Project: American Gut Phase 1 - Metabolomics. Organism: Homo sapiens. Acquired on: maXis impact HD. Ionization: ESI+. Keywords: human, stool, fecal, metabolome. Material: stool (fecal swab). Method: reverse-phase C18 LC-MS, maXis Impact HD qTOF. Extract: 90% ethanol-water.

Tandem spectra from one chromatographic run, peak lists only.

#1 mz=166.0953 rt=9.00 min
166.096 (100), 124.086 (53), 83.062 (4), 148.083 (2)

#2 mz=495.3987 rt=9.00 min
98.985 (100), 436.370 (18), 267.174 (15), 457.342 (13), 435.346 (10), 255.112 (8), 458.346 (7), 100.990 (7), 346.811 (5), 227.098 (5), 367.798 (4), 190.902 (4)

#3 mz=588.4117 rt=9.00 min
117.090 (100), 247.839 (73), 310.305 (70), 526.369 (60), 81.033 (59), 583.806 (59), 80.929 (54), 151.081 (54), 585.395 (54), 419.116 (52), 186.119 (51), 87.042 (49), 541.304 (49), 554.369 (49), 584.917 (49), 467.322 (48), 420.984 (43), 158.116 (41)

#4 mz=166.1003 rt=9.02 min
166.097 (100), 124.087 (87), 125.072 (11), 84.044 (8), 107.061 (7), 123.051 (6), 148.092 (6)

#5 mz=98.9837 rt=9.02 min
98.983 (100), 82.064 (4)

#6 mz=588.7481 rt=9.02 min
178.114 (100), 117.086 (96), 586.067 (80), 175.130 (78), 555.496 (72), 194.135 (70), 186.125 (69), 572.296 (67), 586.471 (65), 157.104 (61), 159.139 (59), 87.079 (57), 503.304 (57), 127.079 (56), 583.082 (56), 196.089 (54), 580.932 (54), 108.065 (52)

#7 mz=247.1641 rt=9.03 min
124.086 (100), 247.167 (22), 187.124 (14), 148.091 (10), 179.049 (8), 207.113 (8), 228.041 (7), 206.075 (6), 125.067 (5)

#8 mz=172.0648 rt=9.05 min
130.061 (100), 111.056 (5)

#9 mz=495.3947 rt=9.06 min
98.984 (100), 435.359 (37), 267.169 (21), 457.342 (19), 284.818 (10), 282.820 (9), 398.131 (7), 87.044 (6), 268.183 (5), 423.195 (5), 493.334 (5), 145.906 (5), 104.107 (4), 137.009 (4), 220.121 (4), 450.891 (4)

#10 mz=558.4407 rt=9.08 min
124.085 (100), 123.090 (39), 126.065 (18), 98.984 (10), 503.349 (10), 435.360 (9), 542.409 (8), 145.082 (8), 125.087 (8), 425.250 (8), 157.127 (7), 327.273 (7), 127.068 (7), 125.070 (6), 313.217 (6), 555.224 (6), 124.052 (6), 392.151 (5)

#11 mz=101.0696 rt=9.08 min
101.070 (100), 100.076 (28)

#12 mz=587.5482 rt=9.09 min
587.553 (100), 117.091 (22), 175.133 (19), 584.431 (5), 291.217 (5), 254.048 (5), 531.255 (5), 584.553 (4), 416.774 (4), 157.125 (4), 233.173 (4), 233.190 (3), 244.163 (3), 293.220 (3), 387.235 (3), 341.224 (3), 585.377 (3), 586.009 (3)

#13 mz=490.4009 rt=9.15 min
490.400 (100), 151.075 (23), 225.107 (17), 150.067 (15), 487.371 (8), 487.333 (7), 152.078 (7), 488.363 (7), 159.102 (6), 178.096 (4), 223.099 (4), 226.115 (4), 191.100 (4), 227.112 (4), 432.357 (4), 137.057 (3), 395.432 (3), 373.329 (3)

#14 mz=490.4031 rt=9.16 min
490.400 (100), 151.076 (61), 225.111 (31), 487.353 (27), 488.361 (19), 224.102 (9), 453.330 (8), 355.060 (7), 101.069 (7), 163.110 (7), 373.292 (6), 416.359 (6), 226.113 (6), 265.122 (6), 135.090 (6), 187.012 (6), 177.078 (5), 191.110 (5)

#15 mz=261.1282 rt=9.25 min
261.131 (100), 242.180 (10), 80.946 (9), 203.079 (9), 189.087 (7), 175.054 (7), 200.119 (7), 201.136 (6), 179.110 (6), 123.042 (6), 244.110 (5), 245.102 (5)

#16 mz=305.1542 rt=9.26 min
305.156 (100), 170.027 (8), 174.102 (7), 303.148 (6), 175.033 (5), 303.124 (5), 210.055 (5), 303.218 (4), 213.051 (4), 262.827 (4), 303.300 (4)

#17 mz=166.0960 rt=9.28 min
166.097 (100), 124.086 (74), 84.043 (8), 125.069 (7), 125.090 (4), 83.059 (4)

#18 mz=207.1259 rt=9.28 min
207.124 (100), 165.112 (89), 150.063 (22), 148.089 (21), 83.059 (16), 124.086 (11), 166.114 (8), 131.054 (8), 190.094 (7), 149.083 (7), 164.055 (7), 84.044 (6), 137.089 (5), 164.082 (5), 164.115 (4)

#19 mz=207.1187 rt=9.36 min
165.112 (100), 148.087 (38), 166.092 (21), 124.085 (16), 166.115 (15), 164.086 (10), 149.085 (9), 162.051 (9), 180.081 (9), 83.060 (8), 179.153 (7), 164.919 (7), 84.042 (6), 150.066 (5), 147.105 (5), 189.103 (5)

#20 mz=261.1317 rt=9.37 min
261.129 (100), 259.293 (12), 124.086 (11), 142.166 (10), 143.085 (9), 164.110 (8), 259.108 (8), 90.978 (7), 175.061 (6), 259.136 (6), 176.063 (5)

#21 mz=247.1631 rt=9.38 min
124.086 (100), 247.163 (32), 125.094 (10), 148.087 (10), 218.107 (8), 188.122 (7), 204.111 (6), 165.120 (5), 107.965 (5), 189.110 (5), 216.090 (5), 166.115 (4)

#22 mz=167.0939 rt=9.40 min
124.086 (100), 125.072 (24), 126.068 (8), 105.043 (4)

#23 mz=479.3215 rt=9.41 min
479.321 (100), 98.984 (50), 267.172 (17), 435.361 (14), 311.134 (14), 124.937 (10), 205.081 (7), 99.991 (7), 142.945 (7), 263.014 (6), 384.781 (6), 477.265 (6), 140.902 (6), 266.181 (6), 314.142 (6), 436.367 (6), 432.331 (5), 465.393 (5)

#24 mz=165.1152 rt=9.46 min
124.086 (100), 165.112 (42), 125.071 (12), 148.090 (11), 82.069 (8), 84.042 (8), 83.057 (7), 123.089 (5)

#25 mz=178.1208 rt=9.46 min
178.124 (100), 119.051 (43), 91.055 (12), 136.085 (10), 126.066 (7)

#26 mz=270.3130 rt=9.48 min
270.315 (100), 230.140 (21), 99.119 (6), 198.097 (6), 150.100 (5), 207.145 (5), 239.073 (5), 215.127 (4), 231.123 (4), 189.072 (4), 231.172 (4), 254.089 (4), 262.108 (4), 148.089 (3)

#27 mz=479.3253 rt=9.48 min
479.323 (100), 98.984 (66), 311.136 (9), 80.974 (9), 140.903 (8), 87.044 (8), 116.998 (7), 259.247 (6), 126.936 (6), 336.273 (6), 167.068 (6), 283.179 (6), 313.149 (6), 477.445 (6), 435.360 (5), 168.037 (5), 218.977 (5), 421.186 (5)

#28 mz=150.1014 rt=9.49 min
150.100 (100), 122.073 (9), 109.055 (8), 119.083 (7), 77.005 (6), 109.074 (6)

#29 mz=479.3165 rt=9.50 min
98.983 (100), 116.997 (20), 255.926 (18), 240.264 (16), 311.139 (15), 477.435 (13), 476.419 (13), 434.887 (11), 208.886 (11), 256.265 (11), 153.004 (10), 234.069 (10), 430.909 (10), 466.420 (9), 267.167 (9), 312.141 (9), 466.377 (9), 474.202 (9)

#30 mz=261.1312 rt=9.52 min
261.130 (100), 175.072 (9), 137.041 (8), 183.090 (8), 245.166 (7), 259.202 (6), 244.110 (6), 201.113 (5), 90.975 (4), 216.133 (4), 218.102 (4), 247.149 (4)

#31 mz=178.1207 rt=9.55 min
178.125 (100), 138.106 (11), 162.091 (10), 91.043 (9), 160.049 (9), 119.046 (7), 96.079 (7), 97.086 (6), 149.078 (6)

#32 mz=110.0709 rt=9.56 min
110.070 (100), 97.009 (8)

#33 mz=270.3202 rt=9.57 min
177.137 (100), 230.145 (92), 244.140 (85), 152.013 (77), 231.144 (49), 147.015 (46)

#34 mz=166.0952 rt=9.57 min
166.097 (100), 124.087 (96), 125.068 (11), 125.085 (8), 148.086 (7), 84.043 (4)

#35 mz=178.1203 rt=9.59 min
178.121 (100), 119.047 (11), 137.109 (7), 96.946 (6), 139.099 (5), 96.080 (4), 160.087 (4)

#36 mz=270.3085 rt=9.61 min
230.137 (100), 85.108 (90), 149.084 (77), 229.108 (75), 124.091 (70), 111.116 (63), 254.246 (55), 188.121 (53), 112.120 (52), 82.943 (50), 116.026 (50), 99.114 (38), 124.074 (38), 212.073 (35), 214.103 (27), 233.018 (27)

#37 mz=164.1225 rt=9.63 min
124.086 (100), 164.120 (31), 125.072 (16), 148.085 (12), 83.059 (10), 82.066 (7)

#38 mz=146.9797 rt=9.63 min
123.963 (100), 104.045 (44), 133.960 (34), 146.982 (27), 130.027 (9), 124.960 (5)

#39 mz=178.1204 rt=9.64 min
178.122 (100), 91.052 (12), 135.090 (8), 148.084 (8), 162.087 (7), 119.045 (6), 138.096 (6), 139.064 (6), 136.108 (5), 159.100 (5)

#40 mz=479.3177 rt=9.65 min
479.323 (100), 80.949 (11), 124.936 (9), 98.982 (7), 311.140 (5), 193.106 (4), 229.130 (4), 435.339 (4), 190.022 (4), 284.172 (4), 283.166 (4), 310.818 (4), 226.221 (3), 450.281 (3), 198.187 (3), 235.159 (3), 465.382 (3), 256.274 (3)

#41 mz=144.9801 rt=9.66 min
121.965 (100), 144.981 (29), 131.961 (17), 104.044 (10), 103.957 (4)

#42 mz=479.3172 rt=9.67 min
98.982 (100), 311.132 (95), 142.903 (26), 188.081 (24), 333.139 (21), 261.919 (20), 431.331 (20), 476.921 (19), 359.224 (19), 148.045 (18), 228.224 (17), 477.177 (17), 477.233 (17), 140.902 (16), 237.237 (16), 168.034 (15), 231.038 (15), 465.017 (15)

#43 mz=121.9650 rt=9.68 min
121.966 (100), 103.956 (12)

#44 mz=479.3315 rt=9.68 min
124.936 (100), 98.984 (66), 311.139 (59), 267.169 (55), 319.080 (36), 321.319 (32), 412.999 (31), 477.287 (28), 256.262 (25), 174.011 (25), 174.044 (25), 133.087 (24), 431.343 (24), 396.988 (23), 155.176 (22), 216.921 (22), 140.907 (21), 243.240 (21)

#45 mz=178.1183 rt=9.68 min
178.122 (100), 119.049 (22), 136.085 (13), 123.092 (10), 120.051 (10), 138.072 (9), 160.047 (8), 121.074 (5)

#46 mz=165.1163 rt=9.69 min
124.085 (100), 83.060 (24), 148.085 (21), 125.076 (12), 84.042 (8), 136.092 (7), 107.058 (5), 123.090 (5), 147.091 (4)

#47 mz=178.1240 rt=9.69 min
178.123 (100), 119.048 (19), 160.078 (6), 121.085 (6), 160.094 (5), 161.108 (4)

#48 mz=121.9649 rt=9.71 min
121.964 (100), 83.057 (20)

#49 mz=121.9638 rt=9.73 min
121.965 (100), 121.076 (24), 121.040 (22), 122.072 (14)

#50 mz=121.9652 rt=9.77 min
121.966 (100), 95.052 (53), 83.059 (47)

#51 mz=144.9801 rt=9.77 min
121.965 (100), 144.979 (27), 131.961 (11), 123.965 (6), 104.045 (6)

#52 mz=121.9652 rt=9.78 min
121.964 (100), 122.075 (28), 121.070 (9)

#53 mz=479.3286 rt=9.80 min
479.323 (100), 98.984 (12), 311.139 (10), 199.081 (6), 89.059 (5), 435.360 (5), 476.276 (5), 262.987 (5), 147.016 (5), 233.020 (4), 477.496 (4), 172.978 (4), 267.987 (4), 211.043 (4), 124.937 (3), 170.033 (3), 344.970 (3), 364.887 (3)

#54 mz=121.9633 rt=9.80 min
121.967 (100), 104.049 (22), 120.081 (17)

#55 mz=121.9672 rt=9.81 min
121.965 (100), 95.062 (51)

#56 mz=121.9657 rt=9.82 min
121.965 (100), 105.071 (33), 82.063 (31), 106.061 (24)

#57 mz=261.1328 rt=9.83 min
90.975 (100), 161.021 (63), 147.108 (58), 117.066 (51), 148.062 (41), 201.076 (34), 243.059 (32)

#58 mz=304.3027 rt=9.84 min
304.302 (100), 91.053 (51), 104.007 (20), 168.036 (20), 156.962 (19), 190.023 (18), 302.314 (15), 134.992 (13), 154.061 (12), 212.234 (12), 147.015 (12), 170.028 (10), 286.207 (10), 172.095 (9), 162.990 (8), 235.086 (8), 302.276 (8), 239.012 (7)

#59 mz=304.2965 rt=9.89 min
304.296 (100), 168.035 (27), 190.018 (21), 91.053 (20), 212.235 (19), 277.105 (12), 171.993 (10), 238.119 (10), 220.203 (10), 90.974 (9), 302.275 (9), 213.250 (8), 151.015 (7), 264.154 (7), 210.149 (7), 113.060 (6), 302.114 (6)

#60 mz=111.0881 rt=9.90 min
111.090 (100), 88.003 (11), 93.042 (7), 98.007 (5)
